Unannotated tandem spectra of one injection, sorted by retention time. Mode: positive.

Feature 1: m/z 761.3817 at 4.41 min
Dominant: 323.1660 / 392.1862
Major: 120.0804 / 129.1001 / 159.1102 / 187.1040 / 212.1361 / 226.1169 / 263.1341 / 269.1018 / 295.1349 / 380.1630 / 393.1877 / 397.1556 / 410.1967 / 471.2336 / 485.2330 / 485.7342 / 632.8054 / 640.3579 / 673.3344 / 673.8373 / 674.3344 / 682.3397 / 682.8385 / 747.8588 / 748.3578 / 759.3271

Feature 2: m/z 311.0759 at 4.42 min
Dominant: 156.0744
Major: 108.0432 / 156.0089
Minor: 92.0489 / 154.0589 / 155.0663 / 157.0768 / 173.0557 / 218.0193 / 245.0990 / 311.0761
Trace: 93.0541 / 109.0468 / 110.0588 / 125.0565 / 127.0488 / 141.0509 / 157.0120 / 230.0746

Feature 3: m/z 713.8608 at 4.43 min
Dominant: 244.1252
Minor: 147.0743 / 227.0993 / 245.1283 / 337.2187 / 365.2138
Trace: 70.0661 / 86.0963 / 130.0486 / 136.0732 / 155.0799 / 183.1461 / 212.0994 / 252.1284 / 261.1187 / 281.1198 / 299.1297 / 366.2131 / 609.3320

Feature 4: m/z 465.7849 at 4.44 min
Dominant: 130.0482 / 147.0745 / 183.1463 / 211.1412 / 223.1513 / 251.1466 / 461.2799
Major: 110.0701 / 178.1304
Minor: 70.0662 / 84.0432 / 86.0961 / 138.0636 / 148.0773 / 206.1255 / 212.1429 / 224.1548 / 252.1494 / 260.1570 / 308.1919 / 309.1948 / 319.2090 / 324.2241 / 348.1981 / 393.2780 / 421.2752 / 433.2831 / 462.2827

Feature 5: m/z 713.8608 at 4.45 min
Dominant: 244.1256
Minor: 147.0741 / 227.0989 / 245.1279 / 337.2193 / 365.2132
Trace: 70.0655 / 86.0962 / 130.0484 / 136.0744 / 155.0791 / 183.1481 / 212.1006 / 233.1233 / 246.1308 / 252.1306 / 261.1199 / 281.1192 / 299.1308 / 338.2205 / 609.3312 / 663.3358

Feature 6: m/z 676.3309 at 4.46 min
Dominant: 263.1349
Minor: 70.0655 / 104.0520 / 120.0795 / 129.1003 / 166.0838 / 181.0942 / 201.1028 / 209.0887 / 217.1297 / 226.1516 / 229.0969 / 245.1252 / 264.1382 / 326.1659 / 376.1631 / 389.2130 / 676.3320
Trace: 169.1305 / 197.1263 / 213.1202 / 227.1533 / 373.2186 / 374.1666 / 377.1667 / 431.2155 / 588.2925 / 633.3298

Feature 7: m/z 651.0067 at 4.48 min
Dominant: 120.0790 / 219.1453
Major: 217.1298 / 227.0986 / 247.1397
Minor: 70.0655 / 121.0822 / 129.1003 / 141.0998 / 169.0944 / 186.1203 / 199.1043 / 218.1328 / 220.1483 / 240.1297 / 243.1304 / 244.0886 / 245.1243 / 248.1433 / 316.1603 / 318.1762 / 326.1656 / 374.1650 / 473.2309 / 544.9501 / 545.2847
Trace: 228.1018 / 445.2373

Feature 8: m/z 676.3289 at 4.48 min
Dominant: 263.1342
Minor: 70.0647 / 104.0519 / 120.0781 / 129.1003 / 136.0738 / 166.0822 / 169.1301 / 181.0948 / 201.1021 / 209.0875 / 213.1187 / 217.1300 / 226.1505 / 229.0951 / 245.1255 / 264.1357 / 326.1654 / 376.1633 / 389.2115 / 392.1736 / 588.2925 / 676.3308
Trace: 84.0804 / 197.1259 / 373.2164 / 374.1662 / 633.3275

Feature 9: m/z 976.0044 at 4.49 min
Dominant: 976.0054
Major: 247.1395 / 816.9214 / 817.4224
Minor: 120.0796 / 169.0937 / 217.1297 / 219.1447 / 227.0992 / 245.1235 / 316.1613 / 318.1749 / 326.1650 / 415.2231 / 562.2941 / 694.8643 / 695.3674 / 817.9196 / 818.4262 / 852.4391 / 852.9421 / 853.4408
Trace: 248.1441 / 375.1798 / 534.3001 / 695.8651 / 909.9554 / 916.4931

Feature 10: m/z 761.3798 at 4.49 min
Dominant: 129.0995 / 244.1248 / 392.1858
Major: 120.0785 / 136.0733 / 159.1094 / 217.1300 / 219.1447 / 226.1141 / 245.1232 / 247.1384 / 269.1005 / 295.1339 / 296.1559 / 323.1652 / 380.1625 / 395.2220 / 397.1588 / 410.1951 / 485.2336 / 485.7319 / 640.3589 / 673.3309 / 682.3391 / 682.8373 / 747.8598 / 748.3591 / 759.3246

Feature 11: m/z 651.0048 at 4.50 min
Dominant: 120.0785 / 219.1445
Major: 217.1288 / 227.0979 / 247.1389
Minor: 70.0651 / 121.0816 / 129.0992 / 141.0993 / 169.0937 / 186.1194 / 199.1037 / 218.1321 / 220.1479 / 240.1290 / 244.0866 / 245.1235 / 248.1423 / 316.1580 / 318.1747 / 326.1644 / 374.1620 / 471.2140 / 473.2304 / 545.2833
Trace: 228.1013 / 462.2270 / 544.9476

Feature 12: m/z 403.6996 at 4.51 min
Dominant: 120.0786
Major: 141.0991 / 166.0829 / 169.0937
Minor: 70.0653 / 121.0817 / 199.1038 / 217.1288 / 227.0981 / 245.1233 / 270.1536 / 298.1481 / 316.1591
Trace: 72.0804 / 102.0533 / 103.0525 / 131.0473 / 149.0558 / 183.1092 / 195.1455 / 218.1324 / 228.0996 / 246.1260 / 253.1604 / 280.1600 / 299.1510 / 326.1645 / 374.1627

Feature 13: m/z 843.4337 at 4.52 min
Dominant: 215.1346
Minor: 116.0681 / 136.0724 / 216.1374 / 217.1210 / 226.1139 / 230.1085 / 235.1372 / 245.1235 / 261.1181 / 308.1905 / 316.1797 / 340.1549 / 391.2264 / 409.2352 / 453.2364 / 519.2829 / 537.2931 / 594.3432 / 610.3403 / 638.3365 / 639.3380 / 753.3989 / 781.8748 / 782.3762 / 838.4180 / 838.9169 / 839.4178

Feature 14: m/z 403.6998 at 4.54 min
Dominant: 120.0786
Major: 141.0995 / 169.0942
Minor: 70.0652 / 121.0816 / 166.0826 / 199.1040 / 217.1294 / 227.0983 / 245.1238 / 298.1492 / 316.1600
Trace: 72.0810 / 102.0525 / 103.0528 / 131.0463 / 142.1021 / 167.0856 / 170.0978 / 183.1092 / 195.1459 / 218.1326 / 228.1010 / 270.1544 / 280.1588 / 299.1529 / 326.1654 / 374.1639

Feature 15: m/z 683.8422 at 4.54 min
Dominant: 120.0789 / 219.1451 / 247.1390
Major: 217.1295 / 227.0987 / 326.1649
Minor: 129.1002 / 141.0994 / 169.0939 / 186.1198 / 199.1034 / 220.1481 / 245.1232 / 248.1418 / 276.1515 / 316.1595 / 318.1751 / 333.1736 / 403.2008 / 471.2162 / 473.2294 / 480.2364 / 525.2590 / 525.7618 / 560.7770 / 561.2767 / 579.3044 / 658.3427

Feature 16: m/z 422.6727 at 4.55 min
Dominant: 120.0782
Minor: 121.0829 / 136.0725 / 166.0821 / 185.1598 / 221.0888 / 230.0964 / 244.0990 / 253.0971 / 255.0820 / 277.1117 / 286.1105 / 326.1403 / 340.1395 / 344.1288 / 349.1400 / 350.1488 / 387.1617 / 399.6653 / 402.1290 / 413.6729 / 422.6738
Trace: 86.0949 / 103.0535 / 247.0840

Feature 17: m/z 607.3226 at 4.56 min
Dominant: 230.1092
Major: 337.2172
Minor: 70.0654 / 133.0579 / 136.0733 / 155.0788 / 183.1459 / 185.1613 / 213.0830 / 213.1555 / 217.1297 / 231.1123 / 240.1659 / 245.1237 / 252.1292 / 338.2213 / 365.2122 / 399.1953 / 594.3131
Trace: 86.0964 / 120.0794 / 233.1234 / 261.1184 / 358.2065 / 366.2143 / 376.2160 / 408.1843 / 581.3326

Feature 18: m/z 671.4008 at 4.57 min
Dominant: 473.2674
Major: 474.2705
Minor: 217.1290 / 229.1504 / 245.1243 / 279.1654 / 326.2016 / 376.2163
Trace: 120.0790 / 126.0531 / 171.1466 / 195.1096 / 199.1402 / 226.1146 / 327.2050 / 340.1555 / 342.1734 / 360.1864 / 377.2194 / 475.2724

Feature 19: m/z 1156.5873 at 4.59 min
Dominant: 1156.5873
Major: 682.3806
Minor: 197.1253 / 475.2147 / 554.3244 / 583.3146 / 603.2710 / 683.3837 / 1007.5378 / 1057.5214
Trace: 169.1308 / 294.1761 / 342.1756 / 441.2426 / 455.2580 / 476.2180 / 486.2642 / 526.3292 / 555.3260 / 571.3524 / 584.3168 / 585.2605 / 654.3864 / 684.3857 / 908.4709 / 960.4696 / 1008.5417 / 1058.5243

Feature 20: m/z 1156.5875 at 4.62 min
Dominant: 1156.5878
Major: 682.3814
Minor: 197.1248 / 455.2582 / 475.2156 / 554.3257 / 583.3152 / 603.2712 / 683.3848 / 1007.5385
Trace: 169.1312 / 294.1763 / 326.1676 / 342.1767 / 441.2445 / 486.2635 / 555.3267 / 571.3506 / 584.3179 / 585.2613 / 604.2750 / 654.3853 / 684.3870 / 908.4705 / 960.4732 / 1008.5430 / 1057.5223 / 1058.5214

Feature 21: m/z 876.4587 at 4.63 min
Dominant: 215.1353
Major: 638.3404
Minor: 136.0729 / 216.1384 / 217.1299 / 226.1178 / 230.1095 / 235.1411 / 245.1241 / 263.1345 / 308.1913 / 316.1833 / 340.1568 / 360.1888 / 391.2260 / 409.2415 / 453.2401 / 519.2811 / 537.2922 / 594.3499 / 620.3307 / 639.3427 / 700.3461 / 700.8469 / 756.8860 / 852.4698
Trace: 757.3838 / 853.4649

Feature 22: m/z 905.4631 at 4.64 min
Dominant: 491.2425 / 735.3597
Major: 227.0990 / 326.1660 / 492.2456 / 736.3627 / 905.4626
Minor: 217.1300 / 245.1243 / 265.1504 / 268.1614 / 327.1692 / 387.2328 / 415.2271 / 471.2165 / 473.2318 / 570.2836 / 571.2870 / 638.3083 / 641.3201 / 737.3663 / 740.3860 / 741.3888 / 806.3978
Trace: 199.1044 / 472.2193 / 493.2476 / 542.2863

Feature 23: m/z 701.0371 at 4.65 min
Dominant: 326.2018
Major: 229.1506
Minor: 70.0658 / 129.1012 / 136.0736 / 217.1298 / 226.1150 / 230.1536 / 235.1413 / 245.1245 / 263.1331 / 327.2057 / 340.1562 / 360.1861
Trace: 115.0855 / 195.1087 / 218.1333 / 236.1434 / 337.2188 / 341.1584 / 453.2346 / 472.2076 / 502.2683 / 521.7700 / 578.2870 / 634.8303 / 643.3249 / 643.8250

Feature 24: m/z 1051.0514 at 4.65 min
Dominant: 326.2021
Minor: 229.1509 / 327.2056 / 887.9534 / 1051.0507
Trace: 217.1299 / 230.1535 / 235.1389 / 245.1241 / 263.1339 / 328.2074 / 340.1543 / 360.1874 / 453.2392 / 756.8898 / 778.4340 / 831.4086 / 888.4496 / 888.9556

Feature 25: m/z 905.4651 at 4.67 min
Dominant: 491.2438 / 735.3615
Major: 227.0996 / 326.1666 / 492.2470 / 736.3643 / 905.4649
Minor: 199.1057 / 217.1306 / 245.1251 / 265.1515 / 268.1617 / 327.1697 / 387.2344 / 415.2288 / 471.2179 / 473.2329 / 570.2852 / 571.2879 / 638.3098 / 641.3221 / 737.3683 / 740.3884 / 741.3899
Trace: 472.2218 / 493.2492 / 542.2882 / 806.3984

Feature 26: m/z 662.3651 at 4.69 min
Dominant: 245.1106
Major: 397.2400
Minor: 70.0661 / 197.1262 / 199.1059 / 246.1132 / 296.1925 / 297.1847 / 298.1732 / 342.1772 / 355.1574 / 369.2458 / 398.2450 / 427.2657 / 455.2605 / 472.2877 / 496.3079 / 497.3113 / 555.3242 / 583.3173 / 584.3207 / 593.3571
Trace: 86.0966 / 120.0797 / 209.0898 / 345.7099 / 456.2645 / 468.3133

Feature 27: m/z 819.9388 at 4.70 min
Dominant: 244.1260
Minor: 147.0746 / 213.1571 / 226.1158 / 245.1288 / 337.2191 / 365.2148 / 609.3314 / 736.3891 / 736.8916 / 737.3926
Trace: 70.0649 / 136.0742 / 183.1484 / 185.1627 / 212.1005 / 217.1310 / 227.1012 / 246.1312 / 281.1210 / 299.1320 / 355.1568 / 376.2184 / 412.2145 / 454.2271 / 655.3318 / 727.8779 / 776.4204

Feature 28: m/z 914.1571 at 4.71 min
Dominant: 215.1365
Minor: 136.0741 / 185.1622 / 213.1573 / 216.1390 / 308.1935 / 316.1827 / 340.1567 / 376.2181 / 391.2319 / 409.2394 / 453.2399 / 537.2978 / 620.3348 / 638.3441 / 639.3469 / 852.4724
Trace: 217.1342 / 230.1095 / 245.1227 / 326.2059 / 331.1589 / 519.2896 / 594.3268 / 610.3480 / 621.3342 / 838.4225 / 853.4800

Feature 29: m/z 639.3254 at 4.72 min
Dominant: 540.2584 / 540.7591
Major: 171.1475
Minor: 70.0660 / 150.0565 / 199.1057 / 199.1431 / 217.1311 / 227.1011 / 245.1256 / 249.1250 / 342.1772 / 455.2612 / 475.2180 / 491.7325 / 492.2328 / 492.7338 / 541.2595 / 541.7613 / 583.3174 / 584.3226
Trace: 120.0803 / 129.1012 / 136.0734 / 326.1685 / 358.2126 / 472.2856 / 625.2522

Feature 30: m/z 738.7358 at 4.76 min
Dominant: 326.2044
Major: 229.1524
Minor: 136.0746 / 185.1634 / 213.1578 / 217.1313 / 226.1172 / 230.1561 / 245.1260 / 327.2080 / 340.1590 / 453.2407
Trace: 70.0661 / 86.0970 / 120.0801 / 183.1480 / 195.1116 / 198.1220 / 211.1430 / 233.1257 / 261.1219 / 312.1663 / 341.1586 / 376.2193 / 408.1895 / 441.3022 / 578.2941 / 700.3517

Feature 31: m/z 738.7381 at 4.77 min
Dominant: 326.2053
Major: 229.1533
Minor: 136.0752 / 185.1638 / 213.1582 / 217.1316 / 226.1171 / 230.1560 / 245.1267 / 327.2087 / 340.1603 / 453.2428
Trace: 70.0667 / 86.0969 / 120.0803 / 126.0550 / 183.1483 / 211.1424 / 261.1220 / 312.1646 / 328.2101 / 341.1650 / 376.2212 / 408.1910 / 441.3041 / 578.2978 / 700.3530 / 700.8601

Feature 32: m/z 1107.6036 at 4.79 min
Dominant: 326.2053
Minor: 229.1530 / 327.2083 / 944.5024 / 1107.6024
Trace: 136.0746 / 213.1576 / 328.2100 / 340.1590 / 453.2437 / 778.4420 / 887.9602 / 888.4677 / 945.0032 / 945.5016

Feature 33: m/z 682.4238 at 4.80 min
Dominant: 169.1335 / 185.1641 / 197.1282 / 510.8014
Major: 86.0974 / 183.1488 / 211.1433 / 213.1588 / 231.1700 / 404.7244 / 511.3025 / 567.3440
Minor: 70.0667 / 170.1373 / 310.2102 / 342.2375 / 405.2285 / 441.3054 / 448.2766 / 461.2668 / 461.7671 / 462.2739 / 496.8010 / 511.8054 / 553.3420 / 567.8445 / 624.3843 / 682.4191

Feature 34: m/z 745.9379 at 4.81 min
Dominant: 183.1495 / 199.1062 / 209.0922 / 227.1022 / 280.1638 / 326.1706 / 326.2058 / 342.2377 / 745.9379
Major: 86.0974 / 120.0801 / 129.1021 / 136.0748 / 181.0961 / 185.1640 / 197.1278 / 211.1422 / 213.1604 / 217.1340 / 229.1532 / 308.1607 / 393.2465 / 421.2444
Minor: 169.1310 / 340.1577 / 343.2413 / 439.2510 / 478.2682

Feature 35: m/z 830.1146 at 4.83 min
Dominant: 215.1392
Major: 226.1189 / 340.1609 / 638.3510
Minor: 183.1496 / 216.1418 / 217.1259 / 230.1133 / 245.1232 / 308.1967 / 312.1655 / 316.1855 / 331.1622 / 337.2235 / 341.1661 / 365.2174 / 391.2357 / 409.2442 / 425.2487 / 453.2469 / 473.2751 / 537.3032 / 610.3579 / 620.3430 / 639.3553 / 753.4155 / 772.4039 / 818.4277

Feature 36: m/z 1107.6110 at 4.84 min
Dominant: 326.2068
Minor: 229.1541 / 327.2116 / 944.5101 / 1107.6073
Trace: 136.0766 / 185.1669 / 213.1604 / 215.1379 / 340.1599 / 439.2911 / 453.2468 / 583.3227 / 638.3544 / 756.9042 / 778.4464 / 887.9647 / 945.0087 / 945.5172 / 1105.5627

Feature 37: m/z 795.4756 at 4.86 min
Dominant: 795.4750
Major: 199.1080 / 211.1447 / 231.1705 / 280.1664 / 326.1718 / 393.2495 / 441.3081
Minor: 86.0974 / 169.1345 / 183.1495 / 197.1291 / 209.0925 / 227.1038 / 308.1613 / 324.2298 / 421.2461 / 439.2558 / 478.2673 / 496.2780 / 552.3235 / 566.3208 / 614.8475 / 623.8531 / 680.3929 / 680.8981 / 736.9366 / 737.4369

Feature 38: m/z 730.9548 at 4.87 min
Dominant: 169.1337 / 197.1290 / 730.9551
Major: 231.1703 / 510.8044 / 559.3305 / 615.8727 / 616.3746
Minor: 70.0669 / 86.0976 / 170.1364 / 183.1494 / 198.1324 / 211.1440 / 310.2134 / 324.2289 / 367.2348 / 441.3088 / 461.2698 / 496.8076 / 511.3067 / 559.8315 / 560.3332 / 601.8764 / 616.8749 / 672.4157 / 672.9162 / 673.4172

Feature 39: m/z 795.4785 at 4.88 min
Dominant: 795.4783
Major: 183.1503 / 199.1086 / 209.0938 / 211.1453 / 227.1040 / 231.1716 / 280.1669 / 326.1724 / 393.2525 / 439.2580 / 441.3095 / 680.3953
Minor: 70.0672 / 86.0980 / 169.1342 / 181.0981 / 197.1294 / 308.1617 / 324.2306 / 421.2477 / 478.2682 / 496.2799 / 552.3246 / 566.3218 / 680.8981 / 736.9395 / 737.4405

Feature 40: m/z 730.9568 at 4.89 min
Dominant: 169.1344 / 197.1295
Major: 510.8051 / 559.3324 / 615.8743 / 616.3753 / 730.9562
Minor: 70.0671 / 86.0980 / 170.1375 / 183.1509 / 198.1327 / 211.1458 / 231.1723 / 310.2147 / 324.2297 / 367.2360 / 441.3096 / 461.2724 / 496.8081 / 511.3068 / 559.8355 / 560.3370 / 601.8770 / 616.8796 / 672.4180 / 672.9158 / 673.4172

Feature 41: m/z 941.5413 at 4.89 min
Dominant: 941.5403
Major: 136.0765 / 292.1307 / 421.1741
Minor: 169.1346 / 181.0982 / 197.1293 / 211.1452 / 231.1714 / 258.1095 / 275.1039 / 293.1335 / 422.1773 / 441.3099 / 615.8739 / 617.2955 / 730.3807 / 730.9560 / 731.3842 / 731.4566 / 731.9591 / 787.4022 / 825.9570 / 826.4601 / 826.9613 / 882.4984 / 883.0010 / 883.5007

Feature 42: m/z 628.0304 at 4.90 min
Dominant: 136.0766 / 292.1306
Major: 86.0977 / 181.0979 / 231.1716 / 421.1746
Minor: 70.0673 / 118.0874 / 137.0801 / 169.1345 / 183.1506 / 197.1306 / 211.1439 / 227.1044 / 230.1147 / 258.1107 / 264.1351 / 275.1044 / 293.1334 / 310.2130 / 367.2361 / 422.1768 / 496.8078 / 510.8059 / 511.3059 / 518.2276 / 598.8249 / 617.2985

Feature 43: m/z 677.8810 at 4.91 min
Dominant: 199.1459 / 583.3287
Major: 150.0598 / 171.1507 / 199.1102 / 227.1045 / 249.1288 / 342.1843 / 455.2696 / 475.2266 / 584.3320
Minor: 72.0827 / 120.0821 / 133.0334 / 172.1536 / 200.1490 / 217.1359 / 245.1306 / 298.2149 / 326.1733 / 358.2150 / 427.2740 / 456.2716 / 472.2960 / 476.2294 / 486.2755 / 554.3372 / 555.3365

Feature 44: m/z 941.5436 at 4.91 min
Dominant: 292.1316 / 421.1758 / 941.5436
Major: 136.0772 / 441.3114
Minor: 169.1348 / 181.0992 / 183.1510 / 197.1295 / 211.1454 / 231.1718 / 258.1104 / 275.1058 / 293.1341 / 310.2154 / 324.2311 / 422.1791 / 615.8758 / 617.2993 / 730.3843 / 730.9592 / 731.3875 / 731.4604 / 731.9619 / 825.9598 / 826.4612 / 882.5051 / 883.0048

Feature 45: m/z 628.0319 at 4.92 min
Dominant: 136.0773 / 292.1316
Major: 86.0979 / 181.0983 / 183.1520 / 231.1717 / 421.1769
Minor: 70.0674 / 118.0877 / 137.0807 / 169.1351 / 197.1311 / 211.1458 / 227.1037 / 230.1171 / 232.1746 / 258.0786 / 258.1063 / 264.1375 / 275.1047 / 280.1677 / 293.1352 / 310.2149 / 326.1755 / 422.1800 / 510.8091 / 598.8272 / 617.3008

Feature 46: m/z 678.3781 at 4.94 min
Dominant: 227.1053
Major: 171.1517 / 199.1103 / 199.1466 / 326.1741 / 583.3315 / 621.3583
Minor: 70.0679 / 120.0826 / 150.0598 / 166.0875 / 217.1347 / 228.1091 / 245.1309 / 249.1280 / 265.1568 / 298.1811 / 298.2158 / 342.1855 / 359.7102 / 455.2688 / 475.2278 / 491.2553 / 522.3246 / 550.3201 / 584.3342 / 593.3639 / 622.3600

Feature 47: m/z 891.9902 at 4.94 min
Dominant: 475.2275 / 583.3303 / 725.4275
Major: 227.1047 / 230.1161 / 296.2006 / 326.1746 / 331.1650 / 395.2705 / 584.3333 / 626.3585 / 707.4167 / 726.4308
Minor: 197.1308 / 199.1097 / 249.1294 / 298.1794 / 342.1843 / 397.2507 / 430.2339 / 455.2700 / 476.2303 / 496.3185 / 527.2883 / 608.3476 / 627.3624 / 708.4167 / 809.4288

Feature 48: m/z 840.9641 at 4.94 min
Dominant: 227.1050 / 475.2278 / 583.3306 / 624.3787
Major: 296.2010 / 326.1750 / 395.2689 / 409.2128 / 476.2317 / 525.3104 / 584.3336 / 606.3683 / 625.3820
Minor: 169.1356 / 197.1308 / 199.1094 / 230.1156 / 249.1289 / 327.1763 / 342.1859 / 426.2378 / 455.2707 / 472.2983 / 507.2990 / 508.2840 / 526.3137 / 607.3649 / 809.4258

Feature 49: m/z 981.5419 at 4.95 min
Dominant: 326.2111
Minor: 229.1574 / 245.1167 / 327.2146 / 340.1662 / 453.2500 / 583.3325 / 818.4369
Trace: 136.0759 / 226.1220 / 227.1042 / 308.2013 / 312.1729 / 328.2164 / 337.2290 / 341.1657 / 365.2202 / 425.2533 / 455.2686 / 584.3307 / 638.3609 / 762.3966 / 772.4116 / 818.9387 / 819.4417 / 827.4346 / 864.4675 / 979.5276

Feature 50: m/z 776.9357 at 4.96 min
Dominant: 227.1056 / 475.2290 / 496.3196 / 583.3320
Major: 199.1103 / 298.1802 / 326.1756 / 397.2503 / 455.2715
Minor: 150.0605 / 228.1083 / 242.1527 / 249.1302 / 296.2012 / 297.1922 / 327.1782 / 342.1859 / 345.7177 / 369.2545 / 398.2538 / 468.3250 / 472.2992 / 475.7964 / 476.2321 / 497.3226 / 555.3370 / 584.3351 / 593.3732

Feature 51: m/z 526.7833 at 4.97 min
Dominant: 120.0826
Major: 166.0886 / 217.1364 / 219.1518 / 227.1059 / 245.1315 / 247.1472
Minor: 70.0677 / 72.0834 / 121.0861 / 141.1043 / 167.0922 / 169.0995 / 199.1105 / 218.1398 / 220.1554 / 228.1088 / 265.1575 / 296.1642 / 298.1785 / 316.1700 / 318.1856 / 326.1757 / 374.1759 / 415.2402 / 443.2355 / 471.2305 / 491.2579

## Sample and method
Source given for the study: food metagenome
Instrument: maXis
Study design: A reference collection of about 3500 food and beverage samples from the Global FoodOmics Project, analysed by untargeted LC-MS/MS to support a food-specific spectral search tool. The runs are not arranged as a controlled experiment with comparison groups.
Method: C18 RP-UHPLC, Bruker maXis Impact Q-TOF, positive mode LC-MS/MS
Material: food and beverage
Extract: ethanol
Project: Global Foodomics dataset 3500
Keywords: food
